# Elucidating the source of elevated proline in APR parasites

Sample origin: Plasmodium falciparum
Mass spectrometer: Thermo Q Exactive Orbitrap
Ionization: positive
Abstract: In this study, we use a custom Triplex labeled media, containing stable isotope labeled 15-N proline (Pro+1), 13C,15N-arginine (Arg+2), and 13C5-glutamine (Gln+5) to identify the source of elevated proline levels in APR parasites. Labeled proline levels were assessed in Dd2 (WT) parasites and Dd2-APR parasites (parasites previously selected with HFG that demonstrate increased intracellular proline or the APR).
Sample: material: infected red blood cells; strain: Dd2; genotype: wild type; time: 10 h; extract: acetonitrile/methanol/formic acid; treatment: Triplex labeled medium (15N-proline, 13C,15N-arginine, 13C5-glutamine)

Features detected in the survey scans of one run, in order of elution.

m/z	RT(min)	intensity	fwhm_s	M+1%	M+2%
249.149	1.89	2.1e5	5	-	-
180.102	1.89	2.1e5	2	-	-
84.044	1.89	2.0e5	7	-	-
237.113	1.89	2.0e5	4	-	-
98.060	1.89	1.9e5	4	-	-
547.520	1.89	1.8e5	2	-	-
673.284	1.89	9.2e5	3	58	28
345.145	1.89	8.5e5	3	-	-
438.380	1.89	7.4e5	3	-	-
105.070	1.89	6.6e5	3	-	-
198.149	1.89	6.0e5	3	-	-
283.108	1.89	5.5e5	3	-	-
383.331	1.89	5.4e5	3	-	-
319.300	1.89	5.3e5	3	-	-
268.228	1.89	5.3e5	2	-	-
149.133	1.89	5.2e5	4	-	-
377.172	1.89	5.1e5	3	-	-
297.134	1.89	4.9e5	5	-	-
129.091	1.89	4.8e5	3	-	-
482.406	1.89	4.2e5	3	-	-
258.207	1.89	4.2e5	3	-	-
387.312	1.89	4.0e5	2	-	-
253.144	1.89	3.7e5	9	-	-
377.046	1.89	3.3e5	2	-	-
417.337	1.89	3.1e5	2	-	-
221.118	1.89	3.0e5	3	-	-
225.185	1.89	2.9e5	3	-	-
259.155	1.89	2.6e5	2	-	-
251.201	1.89	2.6e5	3	-	-
269.139	1.89	2.6e5	8	-	-
127.112	1.89	2.5e5	5	-	-
444.333	1.89	2.4e5	2	-	-
219.138	1.89	2.4e5	2	-	-
251.128	1.89	2.3e5	4	-	-
363.311	1.89	2.3e5	3	-	-
304.176	1.89	2.3e5	3	-	-
319.228	1.89	2.2e5	2	-	-
380.338	1.89	2.1e5	2	-	-
283.118	1.89	2.1e5	3	-	-
113.096	1.89	2.1e5	4	-	-
121.065	1.89	2.0e5	5	-	-
184.134	1.89	2.0e5	4	-	-
407.182	1.89	1.9e5	2	-	-
131.086	1.89	1.8e5	5	-	-
95.086	1.90	1.3e6	3	-	-
229.180	1.90	1.3e6	2	-	-
254.212	1.90	1.3e6	3	-	-
333.145	1.90	1.2e6	2	19	-
367.337	1.90	1.1e6	3	27	-
133.101	1.90	1.0e6	3	-	-
163.133	1.90	8.8e5	13	-	-
151.149	1.90	8.4e5	3	-	-
115.076	1.90	7.3e5	3	-	-
181.159	1.90	7.2e5	4	-	-
229.144	1.90	6.9e5	3	-	-
135.117	1.90	6.9e5	4	-	-
623.505	1.90	6.3e5	3	-	-
147.117	1.90	6.3e5	3	-	-
240.196	1.90	6.2e5	3	-	-
313.119	1.90	6.2e5	3	-	-
151.112	1.90	5.8e5	3	-	-
391.151	1.90	5.5e5	3	-	-
324.290	1.90	5.1e5	3	-	-
179.107	1.90	5.0e5	4	-	-
180.175	1.90	5.0e5	2	-	-
239.201	1.90	4.9e5	3	-	-
151.076	1.90	4.9e5	7	-	-
313.322	1.90	4.9e5	2	-	-
334.311	1.90	4.6e5	3	-	-
97.101	1.90	4.6e5	3	-	-
169.123	1.90	4.5e5	3	-	-
419.353	1.90	4.5e5	3	-	-
243.160	1.90	4.4e5	3	-	-
223.133	1.90	4.3e5	5	-	-
221.190	1.90	4.1e5	3	-	-
178.087	1.90	4.1e5	3	-	-
270.243	1.90	4.0e5	2	-	-
272.222	1.90	3.9e5	2	-	-
127.076	1.90	3.8e5	4	-	-
99.081	1.90	3.8e5	7	-	-
183.138	1.90	3.7e5	4	-	-
298.275	1.90	3.6e5	3	-	-
245.175	1.90	3.5e5	3	-	-
389.171	1.90	3.2e5	2	-	-
257.175	1.90	3.1e5	3	-	-
279.160	1.90	3.1e5	3	-	-
205.123	1.90	3.1e5	3	-	-
91.054	1.90	3.1e5	3	-	-
426.322	1.90	3.0e5	3	-	-
425.411	1.90	3.0e5	3	-	-
235.170	1.90	3.0e5	3	-	-
308.295	1.90	2.9e5	3	-	-
280.264	1.90	2.9e5	3	-	-
172.134	1.90	2.9e5	7	-	-
399.327	1.90	2.9e5	2	-	-
230.176	1.90	2.8e5	3	-	-
111.117	1.90	2.8e5	3	-	-
183.175	1.90	2.7e5	3	-	-
540.448	1.90	2.5e5	2	-	-
241.108	1.90	2.4e5	7	-	-
249.186	1.90	2.4e5	4	-	-
137.060	1.90	2.3e5	7	-	-
93.070	1.90	2.3e5	3	-	-
287.140	1.90	2.2e5	4	-	-
271.191	1.90	2.2e5	4	-	-
153.055	1.90	2.1e5	7	-	-
299.259	1.90	2.1e5	4	-	-
296.259	1.90	2.0e5	2	-	-
229.194	1.90	1.9e5	3	-	-
170.097	1.90	1.9e5	5	-	-
153.128	1.90	1.8e5	4	-	-
114.092	1.90	1.7e5	46	-	-
339.290	1.90	1.3e6	5	25	-
161.133	1.90	1.2e6	3	-	-
224.092	1.90	1.2e6	3	-	-
137.096	1.90	8.7e5	5	-	-
169.086	1.90	8.4e5	6	-	-
415.343	1.90	7.7e5	3	-	-
111.081	1.90	7.7e5	4	-	-
123.117	1.90	7.6e5	3	-	-
155.107	1.90	7.6e5	4	-	-
97.065	1.90	6.7e5	4	-	-
215.165	1.90	6.7e5	3	-	-
210.186	1.90	6.5e5	3	-	-
81.070	1.90	6.2e5	3	-	-
141.091	1.90	6.1e5	4	-	-
152.071	1.90	5.2e5	5	-	-
125.096	1.90	5.2e5	3	-	-
245.139	1.90	5.2e5	2	-	-
165.091	1.90	4.9e5	8	-	-
208.170	1.90	4.8e5	2	-	-
139.112	1.90	4.7e5	3	-	-
109.065	1.90	4.6e5	5	-	-
165.164	1.90	4.3e5	2	-	-
101.060	1.90	3.9e5	3	-	-
700.574	1.90	3.6e5	3	-	-
682.563	1.90	3.5e5	3	-	-
257.139	1.90	3.2e5	4	-	-
468.390	1.90	3.2e5	2	-	-
181.086	1.90	3.1e5	7	-	-
231.123	1.90	3.0e5	4	-	-
185.118	1.90	3.0e5	12	-	-
235.133	1.90	2.9e5	4	-	-
203.180	1.90	2.9e5	2	-	-
285.133	1.90	2.7e5	4	-	-
728.171	1.90	2.6e5	3	-	-
159.117	1.90	2.6e5	4	-	-
243.123	1.90	2.6e5	9	-	-
238.217	1.90	2.5e5	2	-	-
327.217	1.90	2.4e5	3	-	-
208.061	1.90	2.4e5	6	-	-
265.144	1.90	2.4e5	3	-	-
99.044	1.90	2.3e5	8	-	-
243.088	1.90	2.2e5	3	-	-
286.275	1.90	2.1e5	2	-	-
258.098	1.90	2.1e5	6	-	-
157.086	1.90	2.1e5	7	-	-
189.164	1.90	2.0e5	3	-	-
362.144	1.90	2.0e5	3	-	-
267.123	1.90	1.9e5	5	-	-
313.274	1.91	1.4e6	3	23	-
198.077	1.91	1.2e6	6	-	-
83.060	1.91	8.2e5	8	-	-
212.092	1.91	7.6e5	4	-	-
227.128	1.91	7.2e5	11	-	-
227.212	1.91	6.1e5	2	-	-
183.102	1.91	5.9e5	11	-	-
163.148	1.91	5.8e5	4	-	-
153.091	1.91	5.3e5	6	-	-
341.306	1.91	5.1e5	3	-	-
139.076	1.91	4.8e5	5	-	-
154.087	1.91	4.8e5	4	-	-
200.165	1.91	4.4e5	3	-	-
199.097	1.91	4.4e5	8	-	-
199.170	1.91	3.7e5	3	-	-
653.552	1.91	3.5e5	4	62	-
448.166	1.91	3.5e5	2	-	-
230.103	1.91	3.2e5	5	-	-
137.133	1.91	3.2e5	4	-	-
155.071	1.91	3.2e5	5	-	-
217.108	1.91	3.1e5	3	-	-
359.124	1.91	3.0e5	4	-	-
170.118	1.91	2.9e5	8	-	-
186.149	1.91	2.7e5	2	-	-
373.275	1.91	2.5e5	3	-	-
185.081	1.91	2.5e5	7	-	-
145.101	1.91	2.2e5	5	-	-
223.097	1.91	2.0e5	4	-	-
627.536	1.91	1.2e6	3	47	20
597.489	1.91	9.4e5	3	39	-
77.038	1.91	8.1e5	2	-	-
589.520	1.91	6.6e5	4	42	-
651.536	1.91	5.3e5	4	53	-
167.107	1.91	5.2e5	12	-	-
574.492	1.91	4.3e5	4	-	-
285.170	1.91	3.2e5	3	-	-
85.065	1.91	3.2e5	4	-	-
624.508	1.91	3.1e5	3	-	-
177.128	1.91	3.1e5	4	-	-
167.071	1.91	2.9e5	6	-	-
587.505	1.91	2.7e5	2	-	-
170.027	1.91	2.6e5	12	-	-
191.107	1.91	2.5e5	8	-	-
749.534	1.91	2.5e5	2	-	-
262.181	1.91	2.4e5	6	-	-
182.082	1.91	2.3e5	4	-	-
649.520	1.91	2.2e5	3	-	-
549.489	1.91	2.1e5	4	-	-
192.139	1.91	1.9e5	9	-	-
167.143	1.91	1.8e5	2	-	-
239.149	1.92	5.9e5	12	-	-
181.026	1.92	4.1e5	8	-	-
550.630	1.92	3.2e5	5	-	-
299.149	1.92	3.0e5	9	-	-
203.092	1.92	2.4e5	6	-	-
775.550	1.92	2.3e5	3	-	-
573.489	1.93	9.6e5	4	-	-
77.038	1.93	8.3e5	5	-	-
591.536	1.93	5.9e5	4	-	-
576.508	1.93	1.3e6	4	-	-
140.071	1.93	3.7e5	7	-	-
130.159	1.93	1.9e5	7	-	-
230.140	1.93	2.2e5	8	-	-
89.060	1.93	1.9e5	12	-	-
212.075	1.94	5.0e5	7	15	-
95.049	1.94	2.0e5	6	-	-
107.070	1.95	2.5e5	25	-	-
196.061	1.95	2.2e5	8	-	-
283.176	1.96	3.0e5	11	-	-
165.076	1.96	2.7e5	8	-	-
177.044	1.97	2.7e5	9	-	-
80.948	1.97	3.2e5	9	-	-
214.101	1.97	2.0e5	2	-	-
499.058	1.98	2.8e5	9	-	-
497.061	1.98	2.3e5	7	-	-
501.055	1.98	2.2e5	8	-	-
140.107	1.99	1.1e6	13	-	-
214.173	1.99	2.4e5	4	-	-
246.077	1.99	1.8e5	15	-	-
391.054	1.99	2.0e5	6	-	-
448.052	2.00	3.9e5	8	-	-
123.092	2.00	3.7e5	53	-	-
285.047	2.00	2.4e5	6	-	-
442.060	2.00	1.9e5	9	-	-
338.051	2.00	7.1e5	12	-	-
340.048	2.00	6.1e5	6	-	-
446.055	2.00	5.0e5	12	-	-
444.058	2.00	4.2e5	11	-	-
336.054	2.00	3.9e5	8	-	-
179.041	2.00	2.9e5	6	-	-
342.045	2.00	2.7e5	6	-	-
186.222	2.00	1.8e5	5	-	-
393.051	2.00	1.7e5	8	-	-
637.307	2.02	3.4e5	2	43	-
638.573	2.02	2.4e5	2	47	-
654.333	2.02	2.3e5	2	-	-
195.158	2.02	1.7e5	43	-	-
144.982	2.15	1.1e6	2	-	-
146.981	2.15	5.0e5	2	-	-
127.050	2.16	7.2e5	27	-	-
172.957	2.18	2.8e5	2	-	-
110.020	2.18	2.5e5	2	-	-
182.986	2.18	2.2e5	2	-	-
111.020	2.20	3.5e5	6	-	-
141.984	2.20	1.9e5	12	-	-
77.038	2.22	2.1e5	3	-	-
399.251	2.23	3.3e5	22	-	-
256.228	2.24	6.0e5	3	18	-
653.144	2.24	5.4e5	4	-	-
244.082	2.24	2.9e5	4	-	-
254.212	2.25	2.4e5	2	-	-
77.038	2.25	2.1e5	2	-	-
135.117	2.25	1.8e5	3	-	-
391.151	2.25	1.8e5	4	-	-
328.322	2.26	9.0e5	2	17	-
242.212	2.26	4.2e5	9	17	-
95.086	2.26	3.9e5	3	-	-
326.306	2.26	3.5e5	2	27	-
302.122	2.26	3.2e5	7	-	-
250.178	2.26	2.8e5	2	-	-
151.149	2.26	2.5e5	3	-	-
197.154	2.26	9.1e5	2	23	-
179.143	2.26	8.6e5	2	13	-
109.101	2.26	5.3e5	3	-	-
229.180	2.26	4.1e5	2	18	-
300.290	2.26	3.9e5	2	31	-
133.102	2.26	2.7e5	2	-	-
81.070	2.26	1.9e5	3	-	-
161.133	2.27	4.9e5	2	15	-
215.165	2.27	3.4e5	2	-	-
98.060	2.27	2.0e5	6	-	-
462.351	2.27	1.9e5	4	24	-
244.191	2.28	1.1e6	3	12	-
224.092	2.28	1.9e5	4	-	-
200.165	2.28	2.4e5	3	-	-
77.038	2.28	2.2e5	4	-	-
212.165	2.29	6.5e5	18	17	-
279.094	2.29	2.7e5	3	-	-
333.145	2.29	3.2e5	8	24	-
212.092	2.30	2.3e5	14	-	-
570.173	2.31	2.5e5	12	-	-
144.983	2.32	7.2e5	2	-	-
146.981	2.32	3.4e5	1	-	-
74.352	2.33	4.2e5	4	-	-
630.197	2.36	5.3e5	14	-	-
203.931	2.38	2.0e5	2	-	-
631.196	2.38	2.1e5	12	-	-
683.199	2.38	1.8e5	8	44	-
118.065	2.39	9.6e5	5	-	-
616.575	2.39	2.0e5	4	-	-
74.352	2.40	4.4e5	5	-	-
462.351	2.40	2.8e5	2	-	-
77.038	2.40	2.5e5	6	-	-
118.065	2.43	9.5e5	2	-	-
74.352	2.43	4.5e5	1	-	-
118.066	2.45	8.7e5	1	-	-
686.116	2.46	3.5e5	17	-	-
77.038	2.46	2.4e5	4	-	-
615.776	2.46	2.1e5	4	-	-
704.144	2.47	1.8e5	16	-	-
669.136	2.48	7.6e5	19	-	-
361.140	2.48	4.1e5	16	-	-
687.121	2.48	1.7e5	11	-	-
216.196	2.48	1.0e6	9	15	-
650.138	2.48	8.7e5	18	-	-
705.139	2.48	2.5e5	14	39	-
113.035	2.48	2.4e5	7	-	-
688.113	2.48	2.3e5	21	-	-
192.052	2.49	3.8e5	9	6	-
150.068	2.49	2.0e5	33	-	-
181.159	2.49	2.2e5	9	-	-
112.018	2.50	1.8e5	2	-	-
111.020	2.51	3.2e5	8	-	-
203.931	2.51	2.0e5	5	-	-
170.118	2.51	1.9e5	10	-	-
135.081	2.51	1.9e5	9	-	-
74.352	2.51	5.0e5	4	-	-
688.177	2.52	1.9e5	14	-	-
671.149	2.52	3.0e5	19	-	-
72.460	2.53	3.2e5	13	-	-
74.352	2.54	8.5e5	2	-	-
144.982	2.54	1.2e6	1	-	-
146.981	2.54	4.4e5	1	-	-
674.136	2.55	1.2e6	17	36	35
154.042	2.55	4.5e5	3	-	-
616.336	2.55	3.9e5	4	37	-
697.212	2.55	2.7e5	8	41	33
70.240	2.55	2.3e5	15	-	-
72.460	2.56	4.9e5	2	-	-
72.682	2.57	1.7e5	3	-	-
154.042	2.58	5.2e5	2	-	-
74.463	2.59	4.7e5	5	-	-
77.038	2.60	2.7e5	5	-	-
146.981	2.60	4.6e5	2	-	-
74.463	2.61	5.6e5	1	-	-
72.572	2.61	2.5e5	4	-	-
623.662	2.61	2.2e5	3	-	-
70.240	2.61	1.9e5	2	-	-
615.774	2.62	6.1e5	2	-	-
616.326	2.62	3.4e5	1	-	-
72.682	2.62	2.0e5	3	-	-
616.245	2.62	3.6e5	5	42	-
623.685	2.62	2.5e5	4	-	-
616.260	2.62	1.8e5	2	-	-
673.184	2.63	1.1e6	20	17	-
650.159	2.63	9.0e5	18	-	-
72.460	2.63	7.1e5	5	-	-
617.234	2.63	3.9e5	6	-	-
608.820	2.63	3.5e5	2	-	-
617.222	2.63	2.7e5	2	-	-
72.459	2.63	2.1e5	12	-	-
602.158	2.63	2.0e5	9	-	-
617.339	2.63	1.9e5	4	-	-
633.204	2.63	1.8e5	12	-	-
617.127	2.64	3.7e5	13	-	-
118.065	2.64	1.0e6	15	-	-
616.030	2.65	3.8e5	3	-	-
656.157	2.65	4.4e5	18	-	-
616.095	2.65	1.8e5	6	-	-
77.038	2.67	2.3e5	3	-	-
74.351	2.68	4.7e5	9	-	-
659.211	2.68	2.5e5	12	-	-
74.685	2.68	1.8e5	4	-	-
649.150	2.68	2.0e5	10	-	-
619.164	2.69	8.3e5	12	-	-
656.131	2.69	6.7e5	16	51	-
72.572	2.69	2.4e5	9	-	-
70.240	2.69	2.2e5	3	-	-
89.507	2.69	1.7e5	2	-	-
89.060	2.69	1.7e5	1	-	-
649.174	2.69	8.0e5	14	26	-
154.042	2.69	7.7e5	15	-	-
615.781	2.69	7.1e5	3	38	-
72.460	2.69	7.0e5	4	-	-
74.574	2.69	4.9e5	13	-	-
154.293	2.69	3.3e5	16	-	-
608.827	2.69	2.8e5	6	-	-
72.682	2.69	2.3e5	6	-	-
672.127	2.69	2.0e5	6	-	-
167.293	2.69	1.9e5	20	-	-
